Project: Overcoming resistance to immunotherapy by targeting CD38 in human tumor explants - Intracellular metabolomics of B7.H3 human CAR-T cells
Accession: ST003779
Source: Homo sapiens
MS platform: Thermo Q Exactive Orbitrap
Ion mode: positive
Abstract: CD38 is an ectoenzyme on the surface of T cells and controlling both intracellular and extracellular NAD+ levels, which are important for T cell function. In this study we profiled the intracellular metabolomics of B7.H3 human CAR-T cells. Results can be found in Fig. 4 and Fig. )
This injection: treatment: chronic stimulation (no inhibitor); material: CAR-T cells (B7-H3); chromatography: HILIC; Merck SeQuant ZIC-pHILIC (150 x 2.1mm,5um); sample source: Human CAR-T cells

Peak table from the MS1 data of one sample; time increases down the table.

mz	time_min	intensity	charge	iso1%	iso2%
198.113	13.92	2.4e5	-	-	-
187.108	13.92	2.3e5	-	-	-
136.062	13.94	4.5e5	-	-	-
710.364	13.94	3.0e5	-	-	-
199.143	13.94	2.5e5	-	-	-
157.108	13.94	2.3e5	-	-	-
130.098	13.96	1.7e6	-	-	-
175.111	13.96	1.3e6	-	-	-
128.954	13.96	1.1e6	-	-	-
185.117	13.96	4.2e5	-	-	-
290.269	13.96	2.4e5	-	-	-
175.180	13.98	4.6e5	-	-	-
185.135	14.00	6.4e5	-	-	-
175.107	14.00	5.4e5	-	-	-
175.105	14.00	2.9e5	-	-	-
138.105	14.02	7.9e5	-	-	-
70.065	14.02	4.8e5	-	-	-
130.098	14.04	2.1e6	-	-	-
172.108	14.04	4.1e5	-	-	-
621.444	14.04	3.8e5	-	-	-
386.207	14.04	3.5e5	-	-	-
828.256	14.04	2.6e5	-	-	-
158.093	14.06	2.3e6	1	7	-
184.130	14.06	1.6e6	-	-	-
197.101	14.06	9.6e5	-	-	-
185.119	14.06	7.3e5	-	-	-
122.085	14.06	6.5e5	-	-	-
168.138	14.06	5.6e5	-	-	-
187.132	14.06	5.2e5	-	-	-
116.082	14.08	4.9e5	-	-	-
186.134	14.08	2.3e5	-	-	-
175.113	14.10	1.5e6	-	-	-
116.071	14.10	1.4e6	-	-	-
185.121	14.10	6.9e5	-	-	-
175.056	14.10	4.3e5	-	-	-
175.093	14.10	2.5e5	-	-	-
114.103	14.10	2.5e5	-	-	-
75.076	14.10	2.5e5	-	-	-
138.105	14.12	1.1e6	-	-	-
167.104	14.12	8.4e5	-	-	-
